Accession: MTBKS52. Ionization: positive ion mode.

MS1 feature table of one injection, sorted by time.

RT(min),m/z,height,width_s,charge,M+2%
13.48,291.114,1.7e1,4,-,-
13.48,565.210,1.6e1,4,-,-
13.49,939.520,1.6e1,5,-,-
13.49,137.966,1.6e1,6,-,-
13.49,111.119,1.6e1,7,-,-
13.51,289.608,1.7e1,5,-,-
13.51,473.267,7.6e1,8,-,-
13.51,509.289,6.8e1,14,-,-
13.51,531.271,4.4e1,7,-,-
13.51,988.537,4.1e1,7,1,-
13.51,991.559,4.1e1,8,-,-
13.51,580.217,2.8e1,13,-,-
13.51,291.108,2.4e1,3,-,-
13.51,948.536,2.2e1,10,-,-
13.52,304.980,5.3e1,7,-,-
13.52,527.243,2.0e1,5,-,-
13.52,165.990,1.8e1,7,-,-
13.53,540.193,7.6e1,7,-,-
13.53,917.522,6.6e1,12,1,-
13.53,511.729,3.4e1,8,2,-
13.53,292.107,1.6e1,3,-,-
13.54,336.330,3.0e1,3,-,-
13.54,339.293,2.3e1,8,-,-
13.54,435.261,2.1e1,6,-,-
13.54,510.726,1.7e1,7,-,-
13.55,987.523,7.6e1,10,-,-
13.55,711.205,5.2e1,6,1,-
13.55,947.533,5.0e1,4,-,-
13.55,300.980,4.7e1,10,-,-
13.55,538.193,4.2e1,12,2,-
13.55,639.133,3.0e1,6,-,-
13.55,992.572,2.7e1,8,-,-
13.55,1121.376,1.8e1,7,-,-
13.55,682.140,1.5e1,3,-,-
13.56,1021.466,7.0e1,9,1,48
13.56,578.199,5.9e1,14,1,-
13.56,1019.449,4.2e1,8,1,-
13.56,894.501,3.8e1,6,1,-
13.56,223.988,1.9e1,5,-,-
13.56,142.988,1.7e1,9,-,-
13.56,893.481,5.4e1,6,-,-
13.56,271.093,4.3e1,9,1,-
13.56,709.200,2.3e1,7,-,-
13.56,1018.452,2.0e1,7,-,-
13.57,711.213,4.9e1,5,-,-
13.57,988.524,3.4e1,6,-,-
13.57,709.210,3.0e1,5,-,-
13.57,1503.716,2.2e1,5,-,-
13.57,713.191,1.8e1,4,-,-
13.57,521.226,1.7e1,8,-,-
13.57,289.617,1.6e1,4,-,-
13.58,967.559,3.6e1,4,-,-
13.58,241.886,1.8e1,5,-,-
13.59,1023.466,3.5e1,4,-,-
13.60,540.196,6.1e1,6,-,-
13.60,270.600,2.6e1,5,-,-
13.61,182.970,3.2e1,9,-,-
13.61,580.208,2.4e1,6,-,-
13.62,243.885,3.1e1,6,-,-
13.64,466.269,6.2e1,4,-,-
13.64,534.284,4.5e1,3,1,-
13.66,435.250,2.8e1,3,-,-
13.68,284.914,1.7e1,5,-,-
13.69,457.244,3.9e1,6,-,-
13.69,435.255,3.3e1,16,-,-
13.69,115.966,2.7e1,31,-,-
13.69,154.968,1.6e1,3,-,-
13.70,112.516,2.6e1,6,-,-
13.70,158.970,2.2e1,6,-,-
13.71,277.216,6.1e1,3,-,-
13.71,333.143,3.4e1,4,-,-
13.73,607.257,3.8e1,5,-,-
13.73,270.101,1.7e1,3,-,-
13.74,336.330,8.5e1,6,-,-
13.74,223.992,3.0e1,8,-,-
13.75,319.299,1.6e1,5,-,-
13.76,141.986,2.7e1,2,-,-
13.76,245.889,1.7e1,4,-,-
13.77,243.889,3.4e1,9,-,-
13.77,142.990,1.8e1,4,-,-
13.78,113.015,2.7e1,22,-,-
13.79,101.072,1.7e1,23,-,-
13.80,337.274,7.4e1,5,-,-
13.80,263.238,4.6e1,20,-,-
13.80,140.996,4.5e1,32,-,-
13.81,284.917,1.8e1,8,-,-
13.82,115.968,2.6e1,6,-,-
13.83,311.257,5.4e1,4,-,-
13.83,154.969,1.7e1,4,-,-
13.83,186.981,3.4e1,5,-,-
13.83,489.177,1.6e1,4,-,-
13.84,113.965,2.8e1,33,-,-
13.85,241.886,2.7e1,12,-,-
13.85,165.987,2.4e1,8,-,-
13.85,341.267,1.8e1,4,-,-
13.85,156.994,1.8e1,8,-,-
13.85,142.990,1.8e1,4,-,-
13.86,141.986,4.1e1,4,-,-
13.87,143.961,5.2e1,22,-,-
13.88,144.987,1.6e1,3,-,-
